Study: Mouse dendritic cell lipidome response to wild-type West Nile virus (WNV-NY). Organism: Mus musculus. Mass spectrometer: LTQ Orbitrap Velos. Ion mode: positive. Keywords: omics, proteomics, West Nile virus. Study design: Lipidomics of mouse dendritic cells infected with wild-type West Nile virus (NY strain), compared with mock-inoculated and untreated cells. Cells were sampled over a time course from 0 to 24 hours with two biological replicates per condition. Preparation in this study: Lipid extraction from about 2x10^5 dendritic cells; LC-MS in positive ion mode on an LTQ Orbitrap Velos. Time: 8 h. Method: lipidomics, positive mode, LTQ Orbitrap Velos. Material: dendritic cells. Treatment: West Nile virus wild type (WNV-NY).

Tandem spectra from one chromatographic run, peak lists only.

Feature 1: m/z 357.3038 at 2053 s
115.0401;2526
135.1519;1026
205.9742;959
213.7810;1024
245.0808;5204
255.0330;1121
285.0119;3062
286.0107;1484
287.0101;10000
296.2964;1400

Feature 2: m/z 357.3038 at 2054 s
113.0963;1049
114.9918;2430
132.9804;2307
191.1196;985
194.0422;315
199.9907;324
227.1732;1511
228.2578;579
233.2577;549
243.1165;309
245.1234;10000
245.7276;615
247.2398;538
257.0327;368
265.3182;6655
267.0263;762
268.9839;2964
270.1307;517
273.3040;341
283.2460;4812
286.1833;374
287.2365;549
289.2840;482
295.2505;390
296.3221;603
299.0319;1013
301.1317;842
311.9818;1509
315.1217;755
316.2303;476
321.1711;495
327.4005;364
337.1645;305
339.3140;7607
340.2585;2488
340.9542;628

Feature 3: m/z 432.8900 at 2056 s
122.9786;404
152.1127;280
210.9857;474
215.1736;472
223.2319;909
238.9847;1677
245.0577;481
246.3078;342
271.2568;655
279.2138;1537
295.2092;488
302.3599;264
314.3837;258
319.0052;549
320.3614;705
320.9876;9248
322.0095;367
322.9350;6401
335.2759;2142
343.1302;341
344.2090;942
345.1445;305
347.1465;764
351.3063;349
369.3517;569
372.2365;476
377.0937;5000
377.7069;374
387.4091;1076
388.2606;416
390.2290;605
397.2852;883
414.2411;2336
415.3556;10000
416.3399;1831
425.0463;395

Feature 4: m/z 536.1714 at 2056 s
95.0862;217
133.0886;271
136.0365;212
149.0464;4814
167.0570;1887
212.1796;222
221.0863;798
223.0648;615
225.0468;453
239.0973;679
281.0540;4292
290.2019;233
299.0648;10000
314.2841;209
341.0175;580
344.9799;1761
355.0734;235
359.0323;1392
415.0409;4570
437.1262;251
494.2014;260

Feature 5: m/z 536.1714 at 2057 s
223.1368;224
237.1198;261
255.1970;408
281.0704;2148
299.2500;559
300.3130;221
451.0293;211
475.3744;211
502.4178;297
503.1837;3369
517.5680;443
519.0629;10000
527.2108;1339
528.0202;505

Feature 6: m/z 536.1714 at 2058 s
237.1555;229
255.1888;258
281.1126;1932
299.2615;285
503.1481;3569
517.4681;557
519.1104;10000
520.0916;207
526.8756;768
527.5800;976

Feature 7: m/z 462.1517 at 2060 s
181.1320;606
193.2494;418
200.1807;240
229.1870;417
244.2996;235
252.0427;330
280.1829;215
304.3340;3743
346.0198;210
374.2919;291
378.1695;635
387.9704;340
391.4735;244
399.3030;1282
400.3677;444
402.1462;322
403.4286;298
404.3588;211
418.3744;207
419.3217;365
427.4111;394
431.8523;674
434.0461;219
443.4943;601
444.2852;3208
445.1584;10000
454.1737;808

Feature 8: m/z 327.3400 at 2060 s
93.8581;269
98.9853;10000
133.0983;256
174.9941;3502
178.1997;286
251.0006;622

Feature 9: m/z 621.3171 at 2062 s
215.1779;483
241.2344;781
243.2237;228
271.1643;1544
279.0500;608
335.1462;1797
377.0566;235
433.1526;1650
453.1097;486
509.1983;4512
564.6292;683
565.2704;10000

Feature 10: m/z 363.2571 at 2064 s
99.0835;4512
133.1360;261
149.0259;2050
195.1372;485
247.0246;10000
257.3210;204
265.1089;1685
345.1885;759
346.3430;258

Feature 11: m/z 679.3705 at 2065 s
184.0922;303
371.3288;563
412.1068;443
420.4511;413
437.3804;304
448.4520;247
465.2664;291
469.3452;286
483.5416;297
509.2587;328
533.4994;285
544.0468;308
563.3787;829
569.8027;350
575.5035;420
584.2981;258
595.0527;844
603.4636;587
605.3964;792
607.4150;303
619.3293;2842
622.3788;345
633.3555;638
634.9513;1486
644.5121;211
647.4998;290
650.2327;484
659.3056;313
661.5441;3774
662.5419;10000
670.8401;686
673.2148;575
677.1199;411

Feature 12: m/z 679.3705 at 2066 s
177.1143;787
213.0815;1708
232.1706;628
254.0701;583
310.6796;1896
327.0260;1009
352.3452;1157
412.1704;1929
462.3723;1056
468.5635;1628
479.8037;770
484.3032;921
487.6880;963
492.4586;1440
496.3437;702
505.3794;780
515.9451;733
551.5507;2077
561.3196;972
563.4242;1196
579.6465;1457
581.3953;689
594.1646;1589
605.7443;2600
622.3758;586
633.7313;1937
635.3795;914
636.3565;978
641.2953;606
644.5662;1128
653.1456;627
661.5251;9087
662.5608;10000
670.0982;1469
670.9595;1351
672.0339;1754
